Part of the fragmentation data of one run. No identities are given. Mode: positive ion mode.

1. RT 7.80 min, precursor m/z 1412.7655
111.0439 ... 11
177.0892 ... 57
183.0988 ... 17
201.1113 ... 90
255.1580 ... 27
273.1678 ... 35
274.1752 ... 7
377.1943 ... 51
378.1957 ... 8
383.2058 ... 13
401.2158 ... 83
402.2175 ... 19
455.2658 ... 8
473.2691 ... 15
577.2977 ... 16
601.3201 ... 20
602.3256 ... 12
1412.7556 ... 100

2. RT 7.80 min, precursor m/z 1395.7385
177.0909 ... 56
183.0990 ... 20
201.1110 ... 100
255.1577 ... 33
273.1682 ... 47
377.1942 ... 69
378.1976 ... 22
401.2156 ... 100
402.2171 ... 25
455.2617 ... 18
473.2706 ... 21
577.3008 ... 21
601.3254 ... 19
673.3806 ... 18
795.4146 ... 23
873.4948 ... 23
1202.6323 ... 18
1395.7291 ... 43

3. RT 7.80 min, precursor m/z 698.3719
111.0416 ... 25
177.0892 ... 100
178.0927 ... 27
201.1103 ... 49
273.1722 ... 24
365.1348 ... 33
377.1923 ... 51
401.2163 ... 37
473.2748 ... 27
505.2506 ... 20
506.2455 ... 17
528.2930 ... 17
537.3033 ... 20
637.3522 ... 18
673.3875 ... 18
695.4456 ... 16
696.4362 ... 18
698.3677 ... 16

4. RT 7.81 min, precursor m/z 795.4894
241.1021 ... 4
337.1019 ... 3
371.2403 ... 2
469.2337 ... 3
473.2820 ... 3
495.2942 ... 4
509.3004 ... 3
523.2881 ... 4
563.3601 ... 3
577.3029 ... 3
669.3418 ... 7
670.3519 ... 3
709.4084 ... 4
710.4219 ... 3
723.4163 ... 2
792.5401 ... 3
792.6951 ... 3
795.4853 ... 100

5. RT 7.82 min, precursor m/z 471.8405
175.0139 ... 35
193.0317 ... 28
225.1127 ... 27
229.1440 ... 24
295.2244 ... 29
314.2696 ... 36
315.1723 ... 34
326.2967 ... 24
340.7099 ... 27
348.7161 ... 33
435.3859 ... 67
455.3727 ... 26
460.8418 ... 68
461.3699 ... 27
463.3293 ... 100
463.8268 ... 50
469.3594 ... 35
471.8396 ... 61

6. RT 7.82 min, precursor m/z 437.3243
109.0955 ... 7
133.0832 ... 6
155.0670 ... 6
155.0972 ... 7
168.1049 ... 7
188.0999 ... 6
199.1217 ... 6
249.1753 ... 6
252.0425 ... 7
259.2007 ... 6
274.1632 ... 6
318.2025 ... 6
339.3095 ... 6
397.1867 ... 8
407.7922 ... 6
421.3579 ... 6
435.3092 ... 11
437.3216 ... 100

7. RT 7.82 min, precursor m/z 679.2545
123.1166 ... 3
153.0935 ... 4
174.1357 ... 3
177.0930 ... 3
251.0451 ... 4
274.0842 ... 3
309.1241 ... 3
331.1123 ... 3
337.1036 ... 53
338.1049 ... 12
339.1176 ... 3
354.0790 ... 3
365.1337 ... 100
366.1385 ... 39
594.3347 ... 3
624.4570 ... 3
663.2834 ... 6
677.4644 ... 4

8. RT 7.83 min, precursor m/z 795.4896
101.0592 ... 1
105.0330 ... 1
111.0422 ... 1
177.0890 ... 2
437.2155 ... 1
455.2214 ... 3
510.3168 ... 1
523.2870 ... 2
524.2827 ... 1
577.2971 ... 4
578.3049 ... 2
605.3459 ... 1
669.3492 ... 5
670.3356 ... 2
791.5332 ... 2
792.5380 ... 2
793.5580 ... 1
795.4865 ... 100

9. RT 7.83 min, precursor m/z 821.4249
105.0333 ... 6
111.0438 ... 6
112.0452 ... 3
177.0895 ... 10
255.1591 ... 4
399.1786 ... 4
495.2533 ... 4
527.2180 ... 3
559.2200 ... 4
577.3004 ... 4
578.3031 ... 4
579.3049 ... 4
599.2819 ... 18
600.2838 ... 4
601.2840 ... 4
617.2922 ... 20
618.2983 ... 9
821.4187 ... 100

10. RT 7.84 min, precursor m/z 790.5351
111.0430 ... 58
129.0535 ... 53
177.0909 ... 30
215.1263 ... 62
341.2651 ... 34
415.2322 ... 35
429.2494 ... 26
455.2277 ... 28
555.3876 ... 27
629.3489 ... 29
701.4518 ... 44
702.4513 ... 45
723.4222 ... 31
773.5015 ... 84
774.5022 ... 33
775.5183 ... 26
788.6056 ... 100
790.5290 ... 90

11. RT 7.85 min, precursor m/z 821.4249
105.0324 ... 3
111.0412 ... 2
177.0889 ... 13
178.0944 ... 3
201.1121 ... 4
255.1577 ... 3
305.0767 ... 2
345.1294 ... 2
477.2446 ... 3
577.2980 ... 3
578.2990 ... 3
599.2806 ... 13
600.2850 ... 7
617.2912 ... 14
618.2928 ... 5
681.2625 ... 3
800.4429 ... 4
821.4214 ... 100

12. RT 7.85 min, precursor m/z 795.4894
101.0592 ... 2
111.0441 ... 4
177.0885 ... 2
201.1141 ... 2
337.1081 ... 2
437.2196 ... 2
455.2249 ... 4
495.2981 ... 2
523.2864 ... 2
524.2888 ... 2
556.4080 ... 2
577.2972 ... 8
578.2939 ... 4
669.3464 ... 5
670.3411 ... 3
709.4187 ... 4
793.5657 ... 39
795.4844 ... 100

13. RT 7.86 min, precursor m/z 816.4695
105.0324 ... 36
111.0431 ... 28
123.0418 ... 10
137.0351 ... 8
177.0910 ... 57
183.1009 ... 12
201.1097 ... 15
255.1591 ... 11
377.1963 ... 14
577.2984 ... 100
578.3055 ... 26
579.3028 ... 17
599.2806 ... 24
605.3449 ... 9
617.2918 ... 24
799.4388 ... 42
800.4387 ... 27
801.4480 ... 8

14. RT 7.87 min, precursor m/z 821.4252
105.0325 ... 6
109.0976 ... 1
111.0424 ... 2
112.0469 ... 1
177.0913 ... 7
178.0939 ... 2
255.1576 ... 2
365.1396 ... 1
578.3074 ... 4
579.3033 ... 2
599.2816 ... 13
600.2863 ... 3
617.2917 ... 11
618.2974 ... 5
681.2650 ... 2
682.2660 ... 1
800.4470 ... 2
821.4229 ... 100

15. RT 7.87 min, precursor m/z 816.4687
105.0323 ... 33
111.0424 ... 21
177.0893 ... 48
178.0925 ... 9
183.1007 ... 10
201.1120 ... 13
255.1587 ... 11
377.1939 ... 18
471.2712 ... 11
577.2990 ... 100
578.3017 ... 29
579.3055 ... 12
599.2806 ... 18
605.3400 ... 10
617.2893 ... 18
799.4362 ... 33
800.4431 ... 18
801.4449 ... 10

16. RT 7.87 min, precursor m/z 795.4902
105.0321 ... 5
111.0417 ... 5
129.0520 ... 2
177.0882 ... 6
377.1925 ... 4
495.2830 ... 3
523.2865 ... 3
563.3510 ... 3
577.2999 ... 16
578.3044 ... 3
605.3412 ... 3
669.3413 ... 7
709.4193 ... 2
791.5378 ... 3
791.6101 ... 3
792.5471 ... 3
793.5628 ... 94
795.4865 ... 100

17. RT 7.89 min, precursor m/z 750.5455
163.0805 ... 2
163.1338 ... 2
173.1560 ... 2
214.1559 ... 3
229.1428 ... 2
245.1404 ... 2
310.1910 ... 3
310.2887 ... 3
337.0989 ... 4
365.1290 ... 2
406.7293 ... 3
730.5516 ... 3
745.5480 ... 2
746.5905 ... 13
747.5828 ... 10
748.5845 ... 4
748.7162 ... 3
750.5430 ... 100

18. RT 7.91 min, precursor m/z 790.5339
101.0584 ... 29
111.0424 ... 71
129.0533 ... 68
201.1120 ... 39
215.1275 ... 47
301.2025 ... 27
341.2675 ... 32
415.2292 ... 47
416.2393 ... 28
429.2470 ... 37
449.3231 ... 21
629.3591 ... 41
630.3500 ... 25
643.3652 ... 23
709.4156 ... 22
755.4902 ... 52
773.5047 ... 83
790.5269 ... 100

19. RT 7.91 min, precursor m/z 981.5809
111.0413 ... 3
183.1055 ... 4
402.2469 ... 2
441.2043 ... 3
563.3507 ... 3
637.3175 ... 3
641.2999 ... 3
709.3801 ... 5
710.3917 ... 5
763.4571 ... 6
855.4374 ... 6
856.4255 ... 3
895.5324 ... 4
909.5182 ... 3
910.5161 ... 6
977.6207 ... 5
978.6205 ... 3
981.5764 ... 100

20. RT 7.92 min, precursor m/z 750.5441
105.0308 ... 21
115.1133 ... 20
121.0605 ... 20
173.1527 ... 39
175.1316 ... 26
241.2030 ... 21
269.7239 ... 22
301.2140 ... 24
330.7436 ... 29
337.1017 ... 45
365.1309 ... 26
371.2596 ... 21
385.2321 ... 100
386.2372 ... 60
393.2898 ... 21
491.3006 ... 22
743.5516 ... 26
750.5391 ... 93

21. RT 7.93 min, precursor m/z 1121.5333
105.0358 ... 3
129.0554 ... 5
177.0901 ... 20
178.0908 ... 5
256.1604 ... 5
345.1378 ... 4
377.1917 ... 8
545.2333 ... 12
599.2793 ... 7
745.3402 ... 11
746.3334 ... 7
799.3829 ... 11
982.5692 ... 4
999.5057 ... 6
1000.4909 ... 5
1118.5665 ... 6
1119.5131 ... 19
1121.5309 ... 100

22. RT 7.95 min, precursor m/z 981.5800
111.0425 ... 3
129.0529 ... 4
130.0592 ... 4
251.0493 ... 3
365.2734 ... 3
456.2201 ... 3
496.2944 ... 3
509.2626 ... 3
510.2736 ... 4
655.3373 ... 7
695.3944 ... 4
709.3720 ... 4
710.3749 ... 3
855.2839 ... 3
856.4221 ... 3
895.5074 ... 4
978.6213 ... 6
981.5731 ... 100

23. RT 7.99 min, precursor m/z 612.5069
133.0847 ... 10
177.1113 ... 6
216.1068 ... 3
221.1387 ... 4
265.1614 ... 4
283.1723 ... 4
309.1862 ... 3
313.3067 ... 4
327.2029 ... 6
357.3299 ... 6
358.3322 ... 3
371.2282 ... 8
425.3325 ... 3
533.4331 ... 4
551.4548 ... 4
595.4756 ... 56
596.4795 ... 23
612.5023 ... 100

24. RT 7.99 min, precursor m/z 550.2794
105.0322 ... 11
111.0431 ... 8
123.0415 ... 5
129.0517 ... 4
177.0900 ... 100
178.0944 ... 17
183.1017 ... 5
201.1113 ... 22
202.1129 ... 4
228.1340 ... 8
273.1683 ... 5
328.1843 ... 5
328.6878 ... 6
377.1942 ... 19
378.1982 ... 7
401.2149 ... 14
402.2231 ... 5
473.2796 ... 6

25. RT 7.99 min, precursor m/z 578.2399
105.0323 ... 23
123.0441 ... 13
177.0903 ... 46
178.0936 ... 8
183.0993 ... 9
201.1124 ... 14
228.1342 ... 10
247.0419 ... 7
262.2492 ... 8
377.1947 ... 14
379.0670 ... 6
477.1569 ... 5
562.5226 ... 10
574.4385 ... 24
575.4387 ... 75
576.4389 ... 23
576.7392 ... 11
578.2358 ... 100

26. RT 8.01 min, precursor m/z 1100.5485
105.0321 ... 16
111.0423 ... 6
123.0428 ... 4
177.0898 ... 100
178.0931 ... 11
183.0990 ... 5
201.1100 ... 10
255.1569 ... 6
377.1935 ... 51
378.1970 ... 23
577.3010 ... 32
578.3027 ... 11
705.3484 ... 4
777.4030 ... 22
778.4073 ... 10
779.4075 ... 4
905.4543 ... 6
977.5115 ... 6

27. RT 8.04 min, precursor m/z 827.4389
123.0395 ... 2
177.0903 ... 9
287.2768 ... 2
311.2944 ... 13
312.2956 ... 5
365.1356 ... 7
366.1405 ... 5
377.1938 ... 3
485.2872 ... 100
486.2894 ... 35
487.2916 ... 7
577.2996 ... 8
578.3032 ... 5
660.2820 ... 3
809.5723 ... 3
813.4557 ... 3
825.4179 ... 3
825.4803 ... 4

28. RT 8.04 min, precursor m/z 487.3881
485.2863 ... 100
485.3806 ... 71
487.3865 ... 5

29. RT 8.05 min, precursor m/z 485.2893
141.1117 ... 1
177.0897 ... 3
178.0923 ... 2
225.0752 ... 1
485.2872 ... 100

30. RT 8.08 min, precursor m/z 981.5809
111.0466 ... 7
201.1102 ... 6
341.2663 ... 5
342.2714 ... 6
441.2111 ... 7
442.2140 ... 4
495.2596 ... 4
509.3042 ... 5
563.3563 ... 3
641.3133 ... 13
695.3644 ... 6
709.4067 ... 8
710.4137 ... 4
763.4565 ... 4
841.4226 ... 7
977.6199 ... 4
978.6201 ... 4
981.5742 ... 100

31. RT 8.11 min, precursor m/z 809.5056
201.1068 ... 3
341.2705 ... 3
342.2723 ... 3
365.1401 ... 2
383.1779 ... 3
451.2308 ... 2
469.2356 ... 7
470.2449 ... 3
509.3074 ... 4
556.3903 ... 3
577.3704 ... 3
683.3576 ... 6
723.4306 ... 3
771.5170 ... 2
805.5068 ... 3
805.5577 ... 2
806.5571 ... 3
809.5004 ... 100

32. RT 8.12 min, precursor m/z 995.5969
111.0410 ... 4
201.1095 ... 3
469.2415 ... 3
509.2603 ... 3
573.2960 ... 2
655.3278 ... 2
669.3444 ... 3
723.3994 ... 2
724.3899 ... 2
763.4713 ... 2
778.4106 ... 2
869.4427 ... 3
870.4758 ... 2
871.4490 ... 2
974.5914 ... 2
991.6423 ... 4
992.6165 ... 3
995.5892 ... 100

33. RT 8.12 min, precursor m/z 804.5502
111.0418 ... 24
129.0536 ... 58
215.1225 ... 49
341.2632 ... 38
365.1385 ... 24
366.1362 ... 23
429.2465 ... 66
430.2475 ... 30
459.3167 ... 45
460.3241 ... 24
485.2849 ... 29
555.3872 ... 34
643.3638 ... 20
769.4977 ... 21
770.5087 ... 24
787.5184 ... 51
788.5179 ... 22
804.5494 ... 100

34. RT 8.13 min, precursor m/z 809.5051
121.0670 ... 4
132.0940 ... 4
201.1251 ... 4
256.1591 ... 4
283.1702 ... 4
355.2320 ... 5
367.1374 ... 6
367.2783 ... 4
469.2454 ... 6
537.3066 ... 7
577.3691 ... 5
601.3171 ... 6
613.2939 ... 4
683.3660 ... 8
686.4506 ... 4
723.4323 ... 5
807.5410 ... 4
809.4999 ... 100

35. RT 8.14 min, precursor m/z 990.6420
101.0583 ... 29
111.0424 ... 45
129.0528 ... 52
177.0943 ... 14
201.1115 ... 26
215.1275 ... 36
255.1951 ... 21
307.1499 ... 13
341.2653 ... 19
509.3005 ... 16
541.2938 ... 14
615.3238 ... 14
763.4575 ... 22
955.5944 ... 14
973.6055 ... 29
974.5961 ... 29
988.6909 ... 14
990.6360 ... 100

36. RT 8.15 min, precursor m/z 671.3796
95.0844 ... 3
124.0479 ... 3
129.0536 ... 4
141.1086 ... 3
177.0889 ... 6
183.1081 ... 3
218.1162 ... 3
297.1353 ... 3
328.8694 ... 3
366.1362 ... 3
366.2047 ... 3
383.2051 ... 8
401.2120 ... 7
403.2241 ... 3
455.7826 ... 3
483.3653 ... 4
639.4517 ... 7
671.3774 ... 100

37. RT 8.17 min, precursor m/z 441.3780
105.0701 ... 48
107.0836 ... 55
121.0991 ... 63
125.1322 ... 38
135.0794 ... 100
136.0859 ... 35
149.0937 ... 62
150.0994 ... 37
161.1287 ... 48
163.1489 ... 34
187.1413 ... 40
189.1347 ... 35
205.0834 ... 40
253.1990 ... 37
399.2438 ... 35
400.7408 ... 46
405.2403 ... 35
409.3370 ... 35

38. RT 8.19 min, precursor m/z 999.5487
105.0322 ... 14
123.0428 ... 15
177.0893 ... 42
183.0991 ... 15
201.1121 ... 18
255.1630 ... 15
273.1677 ... 14
377.1956 ... 48
437.2108 ... 16
477.3018 ... 18
605.3412 ... 17
777.4046 ... 100
778.4088 ... 37
779.4047 ... 21
805.4506 ... 17
995.5878 ... 66
996.5925 ... 91
997.5991 ... 33

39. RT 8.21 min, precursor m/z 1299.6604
105.0320 ... 16
111.0429 ... 6
177.0901 ... 100
178.0928 ... 11
183.1012 ... 8
201.1109 ... 13
255.1573 ... 13
377.1944 ... 75
378.1976 ... 18
383.2065 ... 6
401.2163 ... 7
577.3000 ... 25
578.3027 ... 10
777.4046 ... 14
778.4088 ... 7
977.5101 ... 8
978.5092 ... 8
1299.6482 ... 8

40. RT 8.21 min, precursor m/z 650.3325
105.0323 ... 14
111.0417 ... 9
177.0900 ... 100
178.0927 ... 12
183.1006 ... 8
201.1111 ... 15
202.1148 ... 4
228.1339 ... 6
255.1586 ... 5
273.1679 ... 8
327.2505 ... 5
328.1866 ... 19
328.6879 ... 5
337.1026 ... 9
377.1953 ... 28
378.1949 ... 8
401.2145 ... 6
577.2908 ... 6

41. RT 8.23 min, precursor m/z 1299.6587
105.0344 ... 14
111.0445 ... 12
177.0897 ... 84
178.0944 ... 10
179.0948 ... 8
183.0989 ... 12
201.1112 ... 20
255.1602 ... 15
377.1938 ... 100
378.2015 ... 15
401.2193 ... 9
577.3004 ... 38
777.4062 ... 20
778.4109 ... 13
977.5115 ... 22
978.5106 ... 13
1177.6034 ... 14
1299.6487 ... 13

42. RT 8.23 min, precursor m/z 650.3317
101.0592 ... 8
105.0343 ... 15
117.0689 ... 8
177.0893 ... 55
178.0929 ... 14
183.0650 ... 8
201.1102 ... 18
212.0949 ... 9
266.0728 ... 8
327.2508 ... 31
335.9156 ... 8
337.1035 ... 100
338.1078 ... 19
377.1920 ... 28
401.2208 ... 24
428.2310 ... 9
646.4490 ... 8
647.4496 ... 11

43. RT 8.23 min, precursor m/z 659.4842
133.0830 ... 16
155.1130 ... 17
177.0886 ... 38
225.0827 ... 15
274.1828 ... 16
309.2812 ... 39
310.1642 ... 17
313.1581 ... 23
337.1067 ... 25
365.1357 ... 31
434.3595 ... 16
451.3578 ... 19
485.3840 ... 20
581.4395 ... 20
656.6132 ... 24
657.3589 ... 23
657.4832 ... 26
659.4789 ... 100

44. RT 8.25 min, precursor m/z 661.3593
141.1156 ... 7
145.1184 ... 7
160.0856 ... 8
177.0894 ... 12
185.0556 ... 9
241.1083 ... 7
317.2419 ... 13
345.0685 ... 7
351.2376 ... 7
365.1373 ... 17
366.1343 ... 13
421.3770 ... 11
519.1875 ... 10
541.4045 ... 26
542.3974 ... 14
557.4073 ... 8
659.5010 ... 10
661.3551 ... 100

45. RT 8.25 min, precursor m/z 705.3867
105.0674 ... 4
164.0865 ... 6
283.1101 ... 6
287.1485 ... 5
296.1970 ... 4
309.1252 ... 6
317.2364 ... 7
365.1354 ... 100
366.1377 ... 28
367.1456 ... 5
377.3249 ... 5
585.4330 ... 23
586.4333 ... 8
601.4221 ... 6
603.4435 ... 9
605.4491 ... 11
703.4781 ... 7
705.3825 ... 78

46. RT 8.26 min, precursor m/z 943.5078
105.0326 ... 4
177.0885 ... 9
199.1666 ... 15
200.1720 ... 4
201.1121 ... 3
345.1224 ... 3
377.1971 ... 3
545.2325 ... 9
567.3094 ... 3
568.3173 ... 3
599.2820 ... 4
600.2697 ... 3
745.3355 ... 4
821.4731 ... 2
939.5542 ... 6
940.5463 ... 3
941.5374 ... 4
943.5021 ... 100

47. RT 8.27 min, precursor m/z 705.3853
99.0506 ... 4
137.0013 ... 4
163.1031 ... 5
173.1192 ... 4
237.0647 ... 4
239.0886 ... 5
249.1690 ... 4
359.2076 ... 4
365.1339 ... 87
366.1387 ... 21
367.1485 ... 4
379.2458 ... 5
585.4312 ... 22
586.4305 ... 10
604.4459 ... 6
649.4687 ... 5
703.5329 ... 6
705.3779 ... 100

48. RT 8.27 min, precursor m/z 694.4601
114.1277 ... 10
128.9528 ... 9
133.0853 ... 10
149.0609 ... 13
227.1227 ... 14
227.2444 ... 10
311.3033 ... 10
324.2313 ... 9
337.1023 ... 24
397.2198 ... 10
415.2776 ... 10
418.2201 ... 10
484.3665 ... 9
493.4000 ... 10
656.4897 ... 12
675.4780 ... 10
691.4499 ... 10
694.4568 ... 100

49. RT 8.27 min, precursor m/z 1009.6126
129.0532 ... 4
180.1420 ... 3
509.3035 ... 3
563.3445 ... 5
646.4727 ... 5
669.3448 ... 4
709.4142 ... 4
737.3992 ... 5
883.4594 ... 4
884.4567 ... 7
911.6288 ... 4
912.6333 ... 8
913.6494 ... 4
923.5320 ... 4
924.5308 ... 4
1005.6598 ... 4
1007.6910 ... 7
1009.6097 ... 100

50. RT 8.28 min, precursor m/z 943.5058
111.0436 ... 8
141.1110 ... 8
144.0714 ... 7
177.0907 ... 19
199.1669 ... 15
203.1037 ... 8
233.1445 ... 8
259.0982 ... 8
487.3729 ... 8
545.2365 ... 10
599.2816 ... 11
617.2738 ... 8
621.3602 ... 9
857.4594 ... 8
939.5926 ... 11
940.7698 ... 9
941.5998 ... 9
943.5000 ... 100

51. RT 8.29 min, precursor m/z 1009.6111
129.0546 ... 7
142.0975 ... 4
147.0649 ... 5
523.2885 ... 5
577.3820 ... 8
669.3514 ... 5
670.3554 ... 5
724.4210 ... 4
737.3885 ... 6
777.3919 ... 5
883.4626 ... 7
911.6290 ... 11
937.5481 ... 5
938.5396 ... 6
1004.6555 ... 7
1005.6679 ... 5
1006.6597 ... 7
1009.6031 ... 100

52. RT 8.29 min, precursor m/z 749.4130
173.1540 ... 16
199.1255 ... 6
231.1914 ... 15
233.1721 ... 13
269.7184 ... 13
298.7331 ... 10
365.1235 ... 8
366.1375 ... 7
385.2815 ... 54
386.2843 ... 7
585.4305 ... 7
629.4579 ... 25
630.4669 ... 18
648.4664 ... 15
743.0562 ... 7
746.5645 ... 8
747.4622 ... 6
749.4080 ... 100

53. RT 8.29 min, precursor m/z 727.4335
111.1149 ... 4
133.0991 ... 5
223.1405 ... 8
229.1997 ... 4
260.1683 ... 5
272.1620 ... 6
277.8526 ... 5
306.1700 ... 7
316.2372 ... 4
337.0994 ... 8
365.1349 ... 100
366.1361 ... 26
367.1407 ... 6
643.5056 ... 8
647.4632 ... 15
648.4692 ... 5
649.4941 ... 5
709.5334 ... 5

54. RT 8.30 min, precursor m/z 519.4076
115.1118 ... 32
117.0914 ... 18
173.1545 ... 47
177.0893 ... 40
214.1571 ... 19
231.1932 ... 33
233.1716 ... 18
269.7193 ... 48
289.2346 ... 19
365.1264 ... 21
510.8906 ... 100
511.3947 ... 77
511.8983 ... 63
512.8876 ... 21
513.3661 ... 41
514.3729 ... 19
516.2520 ... 21
519.4041 ... 47

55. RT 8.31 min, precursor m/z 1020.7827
115.0727 ... 3
115.1083 ... 3
117.0905 ... 4
125.0922 ... 3
159.1162 ... 4
173.1558 ... 6
231.1905 ... 7
255.1548 ... 4
347.2771 ... 5
359.1136 ... 4
405.3309 ... 3
670.4034 ... 3
857.4641 ... 4
858.4788 ... 4
1003.7543 ... 4
1004.7539 ... 4
1018.6371 ... 5
1020.7740 ... 100

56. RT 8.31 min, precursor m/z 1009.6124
205.0848 ... 3
342.2703 ... 4
353.2269 ... 4
470.2463 ... 3
509.3035 ... 5
669.3431 ... 3
685.3784 ... 4
709.4179 ... 5
737.4002 ... 4
857.4713 ... 3
883.4600 ... 6
893.6164 ... 3
911.6343 ... 5
924.5296 ... 3
970.5867 ... 3
1005.6484 ... 7
1006.6546 ... 5
1009.6066 ... 100

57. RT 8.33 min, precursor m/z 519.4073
115.1107 ... 27
173.1530 ... 33
177.0907 ... 11
214.1528 ... 25
233.1723 ... 10
243.1772 ... 11
269.7220 ... 18
272.1995 ... 18
298.7399 ... 15
510.8899 ... 100
511.3907 ... 55
511.8953 ... 19
512.3828 ... 15
513.3691 ... 26
513.8724 ... 34
514.3655 ... 14
516.2643 ... 11
519.4030 ... 66

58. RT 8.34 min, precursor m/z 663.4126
105.0330 ... 36
111.0424 ... 11
129.0535 ... 13
177.0897 ... 92
178.0928 ... 26
201.1117 ... 17
227.1283 ... 16
245.1366 ... 11
341.2672 ... 84
342.2717 ... 23
369.2231 ... 13
377.1948 ... 100
378.1986 ... 25
387.2367 ... 22
505.2462 ... 10
541.3753 ... 20
542.3725 ... 16
625.4592 ... 13

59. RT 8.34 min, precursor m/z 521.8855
115.1123 ... 19
117.0877 ... 21
173.1523 ... 29
177.0881 ... 29
214.1519 ... 19
231.1949 ... 13
243.1739 ... 22
269.7154 ... 24
272.1938 ... 16
313.2604 ... 13
510.8899 ... 88
511.3941 ... 70
512.3944 ... 19
513.3699 ... 33
513.8690 ... 40
519.4047 ... 38
519.9019 ... 22
521.8810 ... 100

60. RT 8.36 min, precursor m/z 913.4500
105.0328 ... 12
106.0316 ... 7
111.0427 ... 8
177.0909 ... 15
201.1151 ... 8
255.1608 ... 13
273.1667 ... 7
377.1934 ... 8
397.1031 ... 7
424.1979 ... 7
477.2484 ... 12
527.2258 ... 8
599.2857 ... 30
600.2876 ... 13
657.2748 ... 7
685.3895 ... 7
911.5910 ... 8
913.4432 ... 100

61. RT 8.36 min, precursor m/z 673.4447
109.9799 ... 9
151.1214 ... 9
175.0079 ... 8
201.1140 ... 12
273.1685 ... 13
283.2597 ... 8
295.1505 ... 12
297.0984 ... 9
313.1614 ... 23
335.2239 ... 8
377.1784 ... 8
394.1263 ... 9
509.3771 ... 8
600.4868 ... 8
635.6805 ... 8
652.5024 ... 8
671.3771 ... 12
673.4415 ... 100

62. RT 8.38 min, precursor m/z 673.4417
101.0612 ... 5
129.0522 ... 5
155.0794 ... 7
175.0113 ... 7
273.1672 ... 9
295.1467 ... 8
313.1587 ... 13
353.1569 ... 13
393.1269 ... 6
394.2168 ... 6
423.3427 ... 6
461.2491 ... 6
470.3597 ... 6
497.4051 ... 9
608.3121 ... 6
626.5058 ... 6
670.4880 ... 12
673.4419 ... 100

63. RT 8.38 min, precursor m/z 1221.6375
177.0909 ... 7
377.1933 ... 4
378.2078 ... 3
401.2227 ... 5
423.1913 ... 5
446.2367 ... 4
577.2786 ... 3
999.4914 ... 34
1000.4924 ... 16
1001.4932 ... 7
1017.5041 ... 8
1018.4986 ... 5
1081.4720 ... 9
1082.4812 ... 11
1199.6528 ... 4
1217.6718 ... 5
1219.6852 ... 4
1221.6232 ... 100

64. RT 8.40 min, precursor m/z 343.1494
105.0330 ... 68
106.0314 ... 10
107.0412 ... 12
135.0467 ... 10
163.0746 ... 100
164.0788 ... 43
165.1971 ... 8
173.1351 ... 9
193.1589 ... 10
207.0957 ... 9
247.1647 ... 11
280.0244 ... 9
306.1719 ... 9
307.1885 ... 8
309.2094 ... 10
319.9179 ... 10
328.0806 ... 8
341.1983 ... 9

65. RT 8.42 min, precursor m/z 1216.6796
105.0325 ... 25
111.0433 ... 29
177.0908 ... 43
183.1002 ... 37
201.1132 ... 40
255.1579 ... 66
377.1917 ... 56
401.2157 ... 43
455.2613 ... 26
583.3136 ... 28
977.5012 ... 43
978.4965 ... 31
999.4859 ... 100
1000.4906 ... 39
1081.4639 ... 31
1199.6418 ... 28
1200.6481 ... 26
1216.6772 ... 72

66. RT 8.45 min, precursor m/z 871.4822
105.0308 ... 7
177.0869 ... 6
194.1188 ... 6
205.1205 ... 6
254.1935 ... 7
283.2674 ... 8
337.1059 ... 13
342.2677 ... 6
370.1494 ... 6
381.3057 ... 8
391.2617 ... 8
527.3456 ... 7
528.3379 ... 7
545.2328 ... 8
549.3352 ... 12
560.3937 ... 12
867.5225 ... 8
871.4745 ... 100

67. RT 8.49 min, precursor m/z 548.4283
115.1095 ... 7
117.0894 ... 10
173.1516 ... 18
231.1943 ... 10
233.1729 ... 8
251.1848 ... 6
269.7206 ... 7
289.2408 ... 6
295.2300 ... 8
298.7389 ... 9
356.7777 ... 6
539.9118 ... 63
540.4120 ... 63
540.9219 ... 8
542.3904 ... 22
542.8956 ... 14
546.3696 ... 6
548.4247 ... 100

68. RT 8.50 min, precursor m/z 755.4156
173.1559 ... 5
177.1104 ... 5
214.1545 ... 5
243.1707 ... 5
349.2607 ... 6
365.1351 ... 100
366.1366 ... 29
367.1362 ... 5
368.1364 ... 6
403.9032 ... 6
425.3125 ... 6
429.2907 ... 5
503.2961 ... 5
751.5663 ... 6
751.6014 ... 8
752.5634 ... 11
752.5989 ... 6
753.5506 ... 5

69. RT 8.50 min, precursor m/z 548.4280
115.1104 ... 9
117.0887 ... 12
173.1531 ... 17
174.1548 ... 6
231.1953 ... 7
269.7153 ... 9
270.2155 ... 9
272.1956 ... 7
298.7357 ... 6
328.2592 ... 6
539.9131 ... 58
540.4134 ... 41
540.9184 ... 13
541.4186 ... 7
542.3885 ... 26
542.8857 ... 7
543.3885 ... 5
548.4255 ... 100

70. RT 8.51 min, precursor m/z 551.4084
115.1095 ... 16
173.1515 ... 19
231.1954 ... 13
269.7220 ... 12
277.2133 ... 11
289.2363 ... 9
301.2176 ... 10
539.9152 ... 41
540.4144 ... 43
540.9160 ... 35
542.3890 ... 33
542.8887 ... 15
543.3880 ... 9
543.8990 ... 8
548.4229 ... 44
548.9269 ... 44
549.4279 ... 24
551.4041 ... 100

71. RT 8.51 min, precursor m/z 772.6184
132.0941 ... 7
133.0845 ... 13
139.1201 ... 7
283.2586 ... 8
338.1049 ... 12
341.2680 ... 7
345.2092 ... 7
347.2359 ... 8
365.1266 ... 13
372.2562 ... 7
381.1051 ... 7
403.3721 ... 8
712.5679 ... 7
741.4495 ... 7
755.4987 ... 8
755.5868 ... 26
756.5583 ... 10
772.6149 ... 100

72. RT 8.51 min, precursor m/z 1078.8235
115.1111 ... 5
117.0895 ... 10
149.1385 ... 5
162.0994 ... 5
173.1535 ... 8
220.1175 ... 6
231.1957 ... 5
284.2621 ... 6
345.1279 ... 5
505.3469 ... 5
545.3538 ... 5
551.8732 ... 5
857.5764 ... 5
949.6604 ... 6
1011.2774 ... 5
1062.8130 ... 8
1075.5303 ... 8
1078.8179 ... 100

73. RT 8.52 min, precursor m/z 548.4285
115.1097 ... 18
117.0906 ... 14
173.1532 ... 42
175.1319 ... 14
233.1742 ... 9
269.7204 ... 22
270.2224 ... 9
272.6961 ... 9
298.7389 ... 12
327.7561 ... 8
356.7870 ... 9
539.9106 ... 96
540.4129 ... 65
540.9139 ... 20
542.3857 ... 38
542.8934 ... 14
543.3878 ... 9
548.4265 ... 100

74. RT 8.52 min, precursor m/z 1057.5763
177.0891 ... 5
201.1103 ... 4
313.2354 ... 6
423.1999 ... 4
481.2737 ... 4
545.2321 ... 4
546.2416 ... 4
599.2827 ... 8
681.3865 ... 4
735.4303 ... 6
745.3351 ... 7
746.3395 ... 5
799.3879 ... 4
935.5234 ... 4
945.4389 ... 6
1053.6104 ... 6
1054.6251 ... 4
1057.5671 ... 100

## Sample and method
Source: Homo sapiens
Instrument: maXis
Material: skin swab
Title: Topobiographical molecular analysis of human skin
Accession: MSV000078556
